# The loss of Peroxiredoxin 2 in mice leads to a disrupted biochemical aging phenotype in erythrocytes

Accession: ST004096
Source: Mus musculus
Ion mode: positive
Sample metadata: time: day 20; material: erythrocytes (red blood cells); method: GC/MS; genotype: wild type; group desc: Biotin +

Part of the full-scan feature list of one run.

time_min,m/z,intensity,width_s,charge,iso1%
17.29,356.0,7.6e4,2,-,-
17.29,189.5,6.2e4,5,-,-
17.29,57.2,9.5e4,2,-,-
17.29,131.1,6.5e4,4,-,-
17.29,416.2,6.2e4,1,-,-
17.29,398.8,6.1e4,2,-,-
17.30,165.2,8.1e4,2,-,-
17.30,401.1,9.2e4,4,-,-
17.30,328.0,8.3e4,1,-,-
17.30,210.2,7.2e4,1,-,-
17.31,219.1,9.8e4,1,-,-
17.31,339.6,7.3e4,2,-,-
17.32,190.2,7.5e4,2,-,-
17.32,295.2,7.3e4,5,-,-
17.32,313.3,7.0e4,1,-,-
17.32,87.0,6.8e4,2,-,-
17.32,327.0,2.4e5,7,-,-
17.32,220.2,1.1e5,2,-,-
17.33,195.1,7.2e4,4,-,-
17.33,344.1,7.1e4,3,-,-
17.33,105.1,6.0e4,3,-,-
17.34,326.1,9.9e4,3,-,-
17.34,58.8,7.0e4,2,-,-
17.34,204.2,6.4e4,2,-,-
17.34,343.1,1.8e5,2,-,-
17.34,223.2,7.0e4,2,-,-
17.34,329.2,7.1e4,3,-,-
17.35,339.1,7.3e4,5,-,-
17.36,251.1,9.4e4,5,-,-
17.36,427.7,6.9e4,1,-,-
17.36,146.3,1.4e5,2,-,-
17.37,431.2,7.1e4,6,-,-
17.37,294.9,6.0e4,2,-,-
17.37,205.0,1.9e5,3,-,-
17.37,179.1,1.0e5,1,1,21
17.37,279.2,7.0e4,3,-,-
17.37,429.2,1.9e5,5,-,-
17.37,356.1,1.0e5,2,-,-
17.37,503.2,8.5e4,2,-,-
17.38,177.3,9.7e4,1,-,-
17.38,163.0,8.2e4,3,-,-
17.38,269.1,8.1e4,5,-,-
17.38,179.3,6.8e4,2,-,-
17.39,197.1,1.2e5,3,-,-
17.39,311.8,6.9e4,3,-,-
17.39,417.1,6.1e4,1,-,-
17.39,145.2,6.1e4,9,-,-
17.39,279.7,1.0e5,6,-,-
17.39,340.0,8.4e4,7,-,-
17.40,355.2,1.8e5,3,-,-
17.40,357.1,1.2e5,1,-,-
17.40,77.0,8.8e4,3,-,-
17.40,203.9,7.7e4,2,-,-
17.40,328.2,7.4e4,2,-,-
17.40,115.1,6.5e4,6,-,-
17.40,117.0,9.4e4,2,-,-
17.40,194.6,7.1e4,1,-,-
17.40,295.2,6.6e4,4,-,-
17.40,489.2,6.2e4,2,-,-
17.41,129.1,1.0e5,1,-,-
17.41,239.1,7.5e4,2,-,-
17.41,354.8,1.1e5,2,-,-
17.41,267.7,6.2e4,2,-,-
17.42,223.2,6.2e4,2,-,-
17.42,340.6,2.1e5,4,-,-
17.42,78.2,6.5e4,3,-,-
17.42,71.3,8.3e4,2,-,-
17.43,97.1,9.9e4,2,-,-
17.43,250.9,8.3e4,5,-,-
17.43,94.4,6.4e4,3,-,-
17.43,401.2,1.1e5,1,1,36
17.43,284.0,6.5e4,2,-,-
17.43,248.5,6.0e4,4,-,-
17.44,339.1,8.3e4,2,-,-
17.44,250.0,6.9e4,1,-,-
17.44,277.2,6.6e4,3,-,-
17.44,222.0,6.2e4,1,-,-
17.44,415.1,1.4e5,7,-,-
17.44,131.0,7.1e4,2,-,-
17.44,91.1,7.0e4,3,-,-
17.44,284.2,9.4e4,1,-,-
17.45,72.3,1.9e5,2,-,-
17.45,203.1,9.1e4,2,-,-
17.46,177.1,1.5e5,2,-,-
17.46,192.2,1.6e5,10,-,-
17.46,179.2,9.1e4,5,-,-
17.46,328.1,8.8e4,3,-,-
17.46,338.5,7.0e4,1,-,-
17.47,117.3,6.6e4,2,-,-
17.47,430.3,1.1e5,2,-,-
17.47,268.1,8.8e4,2,-,-
17.47,134.2,7.6e4,1,-,-
17.47,223.1,6.2e4,2,-,-
17.48,428.8,1.5e5,2,-,-
17.48,95.4,1.0e5,1,-,-
17.48,194.7,9.2e4,2,-,-
17.48,489.1,6.4e4,2,-,-
17.49,205.3,1.9e5,6,-,-
17.49,117.0,8.3e4,3,-,-
17.49,327.6,7.6e4,2,-,-
17.49,203.7,6.6e4,2,-,-
17.49,97.0,1.2e5,2,-,-
17.49,429.9,8.5e4,2,-,-
17.49,400.1,7.5e4,1,-,-
17.49,69.1,6.2e4,1,-,-
17.50,145.9,7.2e4,2,-,-
17.51,103.0,8.4e4,7,-,-
17.51,77.3,7.8e4,3,-,-
17.51,115.2,6.9e4,6,-,-
17.52,249.1,1.3e5,1,-,-
17.52,178.2,7.4e4,1,-,-
17.53,119.1,1.2e5,4,-,-
17.53,161.1,7.1e4,2,-,-
17.53,218.9,6.2e4,2,-,-
17.53,416.1,6.4e4,2,-,-
17.54,280.0,1.4e5,5,-,-
17.54,205.1,1.4e5,9,-,-
17.54,220.5,1.0e5,3,-,-
17.54,204.8,1.8e5,2,-,-
17.54,210.0,7.7e4,2,-,-
17.54,248.5,6.2e4,2,-,-
17.55,210.3,8.0e4,1,-,-
17.55,489.3,7.3e4,1,-,-
17.55,145.3,6.4e4,2,-,-
17.56,428.8,9.6e4,2,-,-
17.56,134.2,9.1e4,1,-,-
17.56,132.3,8.8e4,5,-,-
17.56,223.0,6.4e4,2,-,-
17.56,190.2,7.2e4,6,-,-
17.56,328.0,7.2e4,3,-,-
17.56,415.1,1.0e5,6,-,-
17.56,178.1,5.9e4,2,-,-
17.57,96.8,7.9e4,3,-,-
17.57,431.2,7.0e4,2,-,-
17.57,219.2,6.8e4,5,-,-
17.57,402.2,6.4e4,3,-,-
17.58,96.2,2.0e5,4,-,-
17.58,148.1,1.4e5,13,-,-
17.58,59.1,1.3e5,3,-,-
17.58,239.1,7.1e4,3,-,-
17.58,69.2,7.0e4,2,-,-
17.58,163.0,9.6e4,2,-,-
17.58,279.1,6.7e4,2,-,-
17.59,146.1,9.4e4,2,-,-
17.59,326.1,1.1e5,5,-,-
17.59,204.1,1.0e5,4,-,-
17.59,118.7,6.8e4,3,-,-
17.59,131.1,6.3e4,5,-,-
17.60,278.6,7.1e4,3,-,-
17.60,77.1,7.0e4,3,-,-
17.60,71.2,1.0e5,3,-,-
17.61,415.5,7.9e4,2,-,-
17.61,117.2,6.2e4,2,-,-
17.61,280.4,1.5e5,3,-,-
17.61,203.0,8.0e4,2,-,-
17.61,400.2,7.5e4,1,-,-
17.61,251.9,6.9e4,2,-,-
17.61,253.7,6.4e4,2,-,-
17.61,149.3,6.4e4,2,-,-
17.61,121.1,6.0e4,3,-,-
17.61,265.1,1.7e5,5,-,-
17.61,430.2,1.2e5,2,-,-
17.61,119.1,9.1e4,2,-,-
17.61,324.1,6.9e4,2,-,-
17.62,72.3,2.4e5,2,-,-
17.62,204.9,1.7e5,1,-,-
17.62,251.1,1.0e5,2,-,-
17.62,114.8,7.7e4,3,-,-
17.63,342.1,2.2e5,2,-,-
17.63,146.5,2.1e5,3,-,-
17.63,280.0,1.3e5,1,-,-
17.63,205.7,2.0e5,4,-,-
17.64,295.1,9.3e4,1,-,-
17.64,253.1,1.3e5,2,-,-
17.64,89.1,6.0e4,1,-,-
17.64,269.2,8.0e4,3,-,-
17.65,340.4,1.2e5,2,-,-
17.65,222.2,6.5e4,4,-,-
17.66,133.3,1.1e5,2,-,-
17.66,178.1,6.8e4,2,-,-
17.66,78.0,6.3e4,3,-,-
17.66,149.0,1.2e5,9,-,-
17.66,324.9,2.4e5,2,-,-
17.66,205.2,1.9e5,17,-,-
17.66,195.1,8.1e4,4,-,-
17.67,280.4,2.2e5,4,-,-
17.67,293.2,7.1e4,1,-,-
17.67,162.4,6.1e4,2,-,-
17.67,71.8,9.3e4,3,-,-
17.68,428.7,8.0e4,2,-,-
17.68,399.0,6.6e4,2,-,-
17.68,285.2,8.3e4,1,1,17
17.68,266.2,7.1e4,11,-,-
17.68,295.1,6.7e4,3,-,-
17.69,204.5,8.1e4,2,-,-
17.69,355.7,7.4e4,2,-,-
17.69,103.0,7.2e4,2,-,-
17.69,77.2,6.6e4,1,-,-
17.69,284.4,6.2e4,1,-,-
17.69,254.1,5.9e4,2,-,-
